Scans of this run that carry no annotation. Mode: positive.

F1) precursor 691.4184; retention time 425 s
Strong (above 30% of base peak): 341.1993, 355.1771, 357.1935, 371.1740, 373.1884, 689.4068, 691.4202
Medium (10-30%): 327.1801, 339.1813, 341.1617, 343.1787, 343.2145, 356.1821, 358.1963, 359.1784, 359.2081, 372.1790, 387.1692, 389.1844, 403.1646, 405.1811, 688.3985

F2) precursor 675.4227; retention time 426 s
Strong (above 30% of base peak): 355.1777, 371.1752, 673.4086, 675.4233
Medium (10-30%): 327.1809, 339.1822, 341.1971, 343.1781, 343.2161, 356.1825, 357.1940, 359.2081, 373.1882, 389.1839, 672.3984
Weak (below 10%): 342.2010, 358.1960, 359.1769, 372.1799, 374.1924, 375.2010, 387.1693

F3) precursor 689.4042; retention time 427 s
Strong (above 30% of base peak): 339.1824, 341.1995, 355.1801, 357.1934, 371.1741, 373.1910, 687.3902, 689.4044
Medium (10-30%): 325.1321, 325.1606, 327.1810, 339.1514, 343.1792, 356.1816, 359.2083, 372.1809, 374.1963, 375.2050, 387.1694, 389.1860, 403.1647, 405.1788

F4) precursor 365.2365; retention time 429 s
Strong (above 30% of base peak): 365.2350
Medium (10-30%): 133.0726
Weak (below 10%): 95.0190, 105.0399, 131.0575, 143.0596, 147.0923, 155.0137, 155.0608, 161.0729, 163.1255, 163.9525, 177.0711, 180.0672, 181.0796, 185.0798, 200.1317, 324.3568, 325.1983, 338.2296, 362.2446, 363.2003

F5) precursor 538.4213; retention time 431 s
Strong (above 30% of base peak): 104.0766, 184.0520, 538.4203
Medium (10-30%): 124.9716
Weak (below 10%): 86.0630, 105.0793, 166.0403, 185.0543

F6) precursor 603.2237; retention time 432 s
Strong (above 30% of base peak): 498.2016, 499.2075, 527.2057, 603.2233
Medium (10-30%): 500.2137, 526.1957, 528.2073, 529.2081, 543.1998, 544.2037
Weak (below 10%): 444.2242, 471.2149, 482.2047, 483.2150, 484.1847, 488.2150, 501.2188, 516.2120, 520.2069, 525.1857, 530.1895, 601.3877

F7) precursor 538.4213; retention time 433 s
Strong (above 30% of base peak): 104.0764, 184.0522, 538.4205
Medium (10-30%): 124.9719
Weak (below 10%): 86.0633, 105.0807, 166.0389, 185.0551

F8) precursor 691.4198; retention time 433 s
Strong (above 30% of base peak): 327.1841, 341.1979, 343.1805, 355.1778, 356.1825, 357.1934, 359.2060, 371.1740, 373.1901, 389.1831, 403.1657, 405.1821, 688.3923, 689.4053, 691.4212
Medium (10-30%): 325.1301, 339.1833, 342.2013, 343.2155, 359.1797, 375.2057, 387.1718

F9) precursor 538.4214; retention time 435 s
Strong (above 30% of base peak): 104.0765, 184.0522, 538.4214
Medium (10-30%): 124.9729
Weak (below 10%): 86.0631, 105.0806, 121.0712, 185.0552, 520.4197, 535.3214, 536.3572, 536.4145

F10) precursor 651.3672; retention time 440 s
Strong (above 30% of base peak): 337.1669
Medium (10-30%): 338.1719, 360.2036
Weak (below 10%): 107.0561, 119.0572, 131.0582, 145.0745, 148.0612, 149.0707, 157.0783, 159.0917, 175.0887, 215.1238, 281.1746, 315.1810, 338.2102, 339.1801, 355.1772, 361.1519, 361.2028, 649.4144, 651.3701

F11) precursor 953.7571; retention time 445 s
Strong (above 30% of base peak): 345.3263
Medium (10-30%): 93.0225, 346.3296
Weak (below 10%): 75.0086, 113.1030, 133.0223, 169.1724, 253.2743, 327.3151, 347.3327, 423.3409, 499.3596

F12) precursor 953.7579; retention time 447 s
Strong (above 30% of base peak): 424.3133, 553.2554, 554.2557
Medium (10-30%): 345.3262, 425.3173, 499.3630
Weak (below 10%): 93.0218, 161.0736, 184.0531, 263.1060, 333.1592, 346.3311, 518.4922, 549.3666, 551.3298, 551.3580, 553.3449, 555.2554, 555.3637, 639.3930, 641.4015, 951.5894

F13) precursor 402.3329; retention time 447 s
Strong (above 30% of base peak): 338.3312
Medium (10-30%): 108.0177, 339.3346
Weak (below 10%): 340.3383

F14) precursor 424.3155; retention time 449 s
Strong (above 30% of base peak): 424.3156
Medium (10-30%): 360.3145
Weak (below 10%): 93.9949, 109.0204, 122.0295, 136.0468, 137.0526, 148.0468, 150.0638, 151.0689, 178.0991, 206.1324, 220.1485, 234.1651, 248.1824, 276.2179, 290.2299, 346.2965, 361.3192, 409.2915, 410.2975, 422.2972

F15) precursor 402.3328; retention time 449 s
Strong (above 30% of base peak): 338.3313
Medium (10-30%): 108.0175, 339.3350
Weak (below 10%): 340.3380

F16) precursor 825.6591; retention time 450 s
Strong (above 30% of base peak): 424.3155
Medium (10-30%): 184.0524, 425.3192
Weak (below 10%): 360.3144, 422.2999, 426.3159, 499.3523, 517.2724, 518.2689, 566.5568, 739.4077, 740.4172, 765.4257, 779.4327, 822.5698, 823.5545

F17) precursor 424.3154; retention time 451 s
Strong (above 30% of base peak): 424.3156
Medium (10-30%): 360.3149
Weak (below 10%): 95.0002, 109.0206, 131.0585, 136.0469, 137.0547, 145.0771, 147.1005, 150.0644, 164.0825, 178.0979, 206.1315, 220.1488, 248.1829, 276.2130, 290.2292, 343.1799, 346.2998, 361.3207, 409.2921, 422.3035

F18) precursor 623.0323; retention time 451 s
Strong (above 30% of base peak): 477.9850, 540.0031, 623.0315
Medium (10-30%): 331.9440, 339.1815, 393.9639, 413.9705, 415.9660, 455.9827, 475.9895, 558.0137
Weak (below 10%): 289.9304, 333.9377, 351.9510, 457.9806, 541.0075, 621.3907

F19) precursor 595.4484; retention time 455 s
Strong (above 30% of base peak): 309.2061
Medium (10-30%): 310.2106, 311.2220, 593.2750
Weak (below 10%): 133.0766, 172.0776, 181.0863, 201.1063, 291.1437, 307.2063, 312.2262, 343.1876, 533.2510, 593.4066

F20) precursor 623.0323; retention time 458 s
Strong (above 30% of base peak): 477.9857, 540.0040, 623.0323
Medium (10-30%): 393.9629, 413.9705, 415.9664, 455.9822, 475.9888, 558.0157
Weak (below 10%): 287.9366, 289.9313, 331.9446, 333.1556, 351.9507, 353.9465, 457.9797, 478.9833, 541.0082, 621.3906

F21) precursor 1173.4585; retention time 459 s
Strong (above 30% of base peak): 587.2278, 588.2310
Medium (10-30%): 589.2407
Weak (below 10%): 590.2469

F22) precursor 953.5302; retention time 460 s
Strong (above 30% of base peak): 953.5294
Weak (below 10%): 305.2026, 341.1680, 365.0896, 485.2404, 489.2478, 651.3002, 652.3038, 653.2986, 705.3468, 706.3477, 791.4711, 792.4772

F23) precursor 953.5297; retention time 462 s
Strong (above 30% of base peak): 953.5298
Medium (10-30%): 651.2997
Weak (below 10%): 184.0520, 305.1990, 405.1281, 489.2411, 652.3007, 653.3030, 705.3519, 706.3505, 707.3509, 791.4750, 792.4781, 950.6191, 951.5730, 951.6260

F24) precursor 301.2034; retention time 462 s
Strong (above 30% of base peak): 93.0374, 105.0396, 107.0555, 119.0567, 121.0726, 131.0594, 133.0739, 143.0597, 145.0750, 149.0714, 157.0771, 159.0932, 163.0880, 171.0940, 175.0894, 185.1106
Medium (10-30%): 135.0534, 147.0915, 173.1100, 189.1077, 197.1124, 301.2032

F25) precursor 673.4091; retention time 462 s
Strong (above 30% of base peak): 355.1780
Medium (10-30%): 325.1317, 339.1837, 341.1965, 356.1833, 357.1924, 371.1731, 373.1901, 387.1704, 389.1872, 671.3950, 673.4129
Weak (below 10%): 311.1504, 325.1624, 327.1833, 340.1885, 342.2036, 343.1780, 343.2137, 358.1984, 359.2083, 385.1532

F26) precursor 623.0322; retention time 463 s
Strong (above 30% of base peak): 477.9858, 540.0038, 623.0323
Medium (10-30%): 393.9627, 413.9703, 415.9666, 455.9819, 475.9894, 558.0139
Weak (below 10%): 289.9302, 331.9438, 333.1562, 351.9503, 353.9448, 457.9795, 478.9774, 541.0075

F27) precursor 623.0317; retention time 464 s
Strong (above 30% of base peak): 540.0046, 623.0319
Medium (10-30%): 393.9629, 415.9659, 455.9813, 475.9884, 477.9851, 558.0172
Weak (below 10%): 289.9314, 331.9448, 333.1577, 351.9510, 391.9688, 413.9712, 457.9759, 541.0063

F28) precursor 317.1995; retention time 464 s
Strong (above 30% of base peak): 93.0384, 105.0388, 107.0547, 119.0563, 121.0730, 131.0586, 133.0747, 135.0536, 143.0602, 145.0757, 147.0541, 147.0903, 149.0710, 157.0765, 159.0936, 161.0728, 171.0934, 173.0723, 173.1095, 177.0697, 183.0949, 189.1066

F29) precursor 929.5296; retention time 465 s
Strong (above 30% of base peak): 929.5305
Weak (below 10%): 347.0858, 473.2463, 566.5495, 653.3163, 654.3217, 655.3201, 679.3318, 680.3363, 681.3392, 767.4725, 768.4788

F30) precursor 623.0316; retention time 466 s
Strong (above 30% of base peak): 477.9850, 540.0042, 623.0318
Medium (10-30%): 393.9629, 413.9711, 415.9658, 455.9822, 475.9878, 541.0070, 558.0156
Weak (below 10%): 289.9295, 290.9168, 331.9437, 333.1576, 351.9506, 353.9492, 395.9586, 457.9779

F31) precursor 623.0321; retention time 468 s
Strong (above 30% of base peak): 540.0043, 623.0310
Medium (10-30%): 393.9637, 413.9678, 455.9841, 475.9878, 477.9844, 558.0154
Weak (below 10%): 289.9294, 331.9436, 333.1559, 351.9512, 415.9631, 457.9789, 478.9814, 541.0076

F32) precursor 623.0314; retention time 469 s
Strong (above 30% of base peak): 477.9851, 540.0043, 623.0320
Medium (10-30%): 331.9442, 333.1578, 393.9631, 413.9696, 415.9651, 455.9825, 475.9888, 541.0071, 558.0164
Weak (below 10%): 125.9640, 289.9315, 291.9283, 311.9352, 351.9491, 373.9550, 395.9585, 457.9791, 478.9862

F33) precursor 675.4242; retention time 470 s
Strong (above 30% of base peak): 341.1984, 355.1785, 356.1823, 357.1937, 371.1744, 373.1880, 387.1712, 673.4099, 675.4226
Medium (10-30%): 299.1498, 325.1287, 327.1790, 339.1816, 340.1895, 342.2029, 343.1787, 343.2132, 359.2096, 372.1780, 375.2043, 389.1846, 672.3992

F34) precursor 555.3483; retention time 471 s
Strong (above 30% of base peak): 555.3478
Medium (10-30%): 381.2897
Weak (below 10%): 95.0546, 121.0734, 135.0906, 157.0772, 163.0513, 173.1083, 201.1453, 223.0466, 225.0256, 283.1821, 284.9943, 299.0511, 355.0606, 373.0795, 382.2935, 553.3439, 553.3807

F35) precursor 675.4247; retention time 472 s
Strong (above 30% of base peak): 341.1979, 343.2151, 355.1790, 357.1941, 371.1744, 387.1713, 389.1848, 673.4108, 675.4262
Medium (10-30%): 325.1292, 326.1323, 327.1435, 339.1817, 342.2018, 343.1817, 345.1934, 356.1865, 359.2106, 373.1905, 385.1541, 390.1869, 672.4006

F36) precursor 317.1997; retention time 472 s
Strong (above 30% of base peak): 93.0373, 105.0387, 107.0552, 109.0346, 119.0570, 121.0723, 131.0580, 133.0740, 135.0545, 143.0607, 145.0751, 147.0552, 147.0908, 149.0712, 157.0774, 159.0931, 161.0731, 161.1093, 163.0872, 169.0774, 171.0935, 175.0894

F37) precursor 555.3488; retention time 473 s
Strong (above 30% of base peak): 555.3479
Medium (10-30%): 381.2903
Weak (below 10%): 93.0366, 105.0402, 119.0571, 121.0732, 133.0404, 135.0910, 149.1089, 159.0933, 175.1268, 187.1255, 197.0217, 223.0460, 299.0482, 309.2275, 338.1751, 355.1769, 382.2929, 383.3044, 552.6118, 553.3677

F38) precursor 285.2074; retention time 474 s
Strong (above 30% of base peak): 91.0218, 95.0538, 105.0391, 107.0555, 109.0351, 119.0567, 121.0721, 131.0580, 133.0753, 135.0906, 143.0595, 145.0751, 149.0691, 157.0767, 159.0919, 169.0784, 171.0946, 173.1087, 175.0881, 185.1125, 211.1306, 285.2078

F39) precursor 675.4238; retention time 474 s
Strong (above 30% of base peak): 339.1816, 341.1979, 355.1784, 356.1819, 357.1934, 371.1732, 373.1898, 385.1548, 387.1685, 389.1858, 672.3962, 673.4126, 675.4244
Medium (10-30%): 325.1326, 326.1322, 327.1439, 340.1889, 343.1793, 343.2116, 345.1931, 359.2101, 372.1755

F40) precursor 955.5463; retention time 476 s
Strong (above 30% of base peak): 955.5460
Medium (10-30%): 679.3329
Weak (below 10%): 333.2319, 517.2736, 680.3343, 681.3416, 793.4880, 794.4995, 953.5287

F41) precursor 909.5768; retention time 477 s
Strong (above 30% of base peak): 906.5319, 909.5751
Medium (10-30%): 459.3033, 905.5283, 907.5347
Weak (below 10%): 184.0542, 390.0276, 431.3080, 441.2195, 460.3070, 473.2462, 474.2494, 501.2443, 502.2459, 653.3204, 654.3173, 655.3318, 849.5602, 850.5551, 851.5589, 852.5680, 891.5700

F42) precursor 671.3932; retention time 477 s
Strong (above 30% of base peak): 325.1288, 339.1811, 341.1979, 355.1774, 357.1944, 371.1753, 669.4097, 671.3939
Medium (10-30%): 311.1492, 323.1868, 326.1313, 327.1819, 338.1774, 340.1904, 343.2119, 353.1609, 356.1844, 369.1957, 372.1815, 373.1880, 385.1516, 387.1696

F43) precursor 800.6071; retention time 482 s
Strong (above 30% of base peak): 184.0522, 800.6066
Medium (10-30%): 104.0766
Weak (below 10%): 132.0749, 185.0548, 797.6249, 798.6355

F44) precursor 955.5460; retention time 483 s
Strong (above 30% of base peak): 955.5461
Weak (below 10%): 91.0057, 145.0290, 147.0552, 149.1107, 161.0721, 171.0937, 173.1084, 184.0506, 185.1114, 267.1961, 285.2065, 331.2154, 359.2471, 641.4172, 643.4296, 653.3176, 654.3256, 705.3459, 777.4942, 793.4932, 952.6027

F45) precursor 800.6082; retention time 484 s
Strong (above 30% of base peak): 184.0518, 800.6067
Medium (10-30%): 104.0765
Weak (below 10%): 132.0750, 185.0554, 797.6312, 798.6359

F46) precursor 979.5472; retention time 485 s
Strong (above 30% of base peak): 979.5460
Weak (below 10%): 161.0711, 184.0504, 203.0873, 343.2063, 355.1811, 357.1894, 358.1963, 373.1916, 405.1325, 643.4330, 644.4310, 659.4216, 660.4216, 677.3145, 678.3159, 705.3475, 706.3403, 817.4919, 976.6361, 977.5956, 977.6453

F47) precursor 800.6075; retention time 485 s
Strong (above 30% of base peak): 184.0518, 800.6075
Medium (10-30%): 104.0766
Weak (below 10%): 132.0751, 185.0552, 186.0583, 797.6298, 798.6343

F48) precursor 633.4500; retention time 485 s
Strong (above 30% of base peak): 107.0554, 119.0572, 121.0732, 131.0594, 133.0744, 145.0750, 147.0924, 155.0594, 157.0781, 159.0937, 161.0726, 161.1088, 171.0946, 173.1099, 185.1122, 187.1266, 267.1974, 285.2075, 343.1385, 630.4242, 630.5198, 631.4303

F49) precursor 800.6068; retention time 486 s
Strong (above 30% of base peak): 184.0519, 800.6069
Medium (10-30%): 104.0765
Weak (below 10%): 132.0756, 178.0859, 185.0555, 472.3575, 797.6251, 798.6378

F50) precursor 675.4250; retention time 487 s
Strong (above 30% of base peak): 339.1805, 341.1978, 355.1791, 357.1945, 371.1744, 373.1896, 387.1704, 673.4115, 675.4283
Medium (10-30%): 325.1327, 325.2032, 327.1831, 340.1859, 342.2011, 343.1785, 343.2144, 356.1832, 359.2081, 372.1755, 375.2041, 389.1847, 672.4167

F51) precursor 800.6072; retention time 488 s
Strong (above 30% of base peak): 184.0519, 800.6090
Medium (10-30%): 104.0766, 132.0753
Weak (below 10%): 86.0633, 105.0802, 124.9701, 178.0872, 185.0555, 186.0569, 361.2628, 797.6295, 798.6348

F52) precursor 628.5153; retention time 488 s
Strong (above 30% of base peak): 628.5149
Medium (10-30%): 84.9955
Weak (below 10%): 95.0528, 109.0711, 144.0760, 145.0241, 151.1240, 161.0731, 169.1364, 204.1032, 239.2209, 295.1762, 338.1757, 339.1819, 341.1969, 343.1442, 355.1768, 372.2676, 373.1917, 625.4213, 626.4255, 626.4908

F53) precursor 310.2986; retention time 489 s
Strong (above 30% of base peak): 72.0093, 310.2981
Medium (10-30%): 114.0618, 128.0797, 142.0969
Weak (below 10%): 69.0320, 83.0530, 95.0533, 97.0690, 100.0437, 109.0710, 111.0495, 156.1147, 170.1315, 184.1487, 198.1679, 212.1800, 226.1997, 240.2133, 254.2306, 256.2455, 268.2827

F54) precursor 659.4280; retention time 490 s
Strong (above 30% of base peak): 339.1832, 341.1974, 355.1797, 357.1939, 371.1746, 373.1902, 657.4160, 659.4272
Medium (10-30%): 325.2032, 327.1808, 327.2151, 340.1871, 343.2134, 356.1838, 358.1986, 359.2092, 372.1784, 374.1938, 656.4101, 656.5727
Weak (below 10%): 342.2051, 375.2037

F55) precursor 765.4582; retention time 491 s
Strong (above 30% of base peak): 184.0519, 765.4575
Medium (10-30%): 489.2422, 517.2736
Weak (below 10%): 185.0550, 490.2461, 518.2776

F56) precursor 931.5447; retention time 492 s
Strong (above 30% of base peak): 566.5524, 931.5476
Medium (10-30%): 184.0505, 567.5482, 655.3356
Weak (below 10%): 121.0730, 145.0768, 187.1258, 269.1757, 285.2019, 299.1869, 359.2593, 612.5264, 643.3362, 679.3315, 765.4559, 766.4568, 928.6540, 928.7190, 929.5544, 929.6223, 929.7070

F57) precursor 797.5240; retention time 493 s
Strong (above 30% of base peak): 184.0518
Medium (10-30%): 104.0763, 333.2312
Weak (below 10%): 119.0572, 121.0725, 131.0590, 132.0749, 133.0746, 145.0759, 147.0917, 159.0928, 161.1090, 173.1103, 175.1257, 185.0544, 185.1109, 201.1438, 241.1790, 267.1961, 285.2091, 334.2345, 359.2494

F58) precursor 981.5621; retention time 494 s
Strong (above 30% of base peak): 981.5624
Weak (below 10%): 127.0120, 175.0878, 299.1884, 333.1559, 341.1694, 347.0849, 355.1783, 371.1725, 517.2750, 653.3758, 679.3315, 680.3350, 681.3437, 705.3519, 706.3531, 819.5061, 820.5086, 977.6207, 978.6212, 979.5462, 979.6014

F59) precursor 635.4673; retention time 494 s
Strong (above 30% of base peak): 105.0388, 107.0552, 119.0567, 131.0590, 133.0731, 135.0917, 145.0766, 147.0892, 157.0772, 159.0926, 161.1102, 173.1108, 175.0889, 185.1108, 213.1444, 267.1964, 315.1842, 333.2314, 338.1755, 355.1786, 633.4266, 635.4674

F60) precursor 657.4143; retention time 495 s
Strong (above 30% of base peak): 355.1785, 371.1738, 654.5665, 655.5706, 657.4162
Medium (10-30%): 84.9955, 339.1816, 339.2419, 341.1990, 357.1937, 373.1907, 655.4133
Weak (below 10%): 325.1652, 327.1813, 337.1660, 338.1724, 340.1882, 343.2145, 356.1851, 358.1982, 372.1791, 654.3895

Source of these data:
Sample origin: Sarcophyton trocheliophorum
Instrument: maXis
Sample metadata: latitude and longitude as deposited: 7.54 N, 134.47 E; method: C18 reverse phase, ESI positive, maXis; extract: dichloromethane-methanol (1:1); material: soft coral tissue, dried
Study: Sarcophyton coral samples from Palau
Accession: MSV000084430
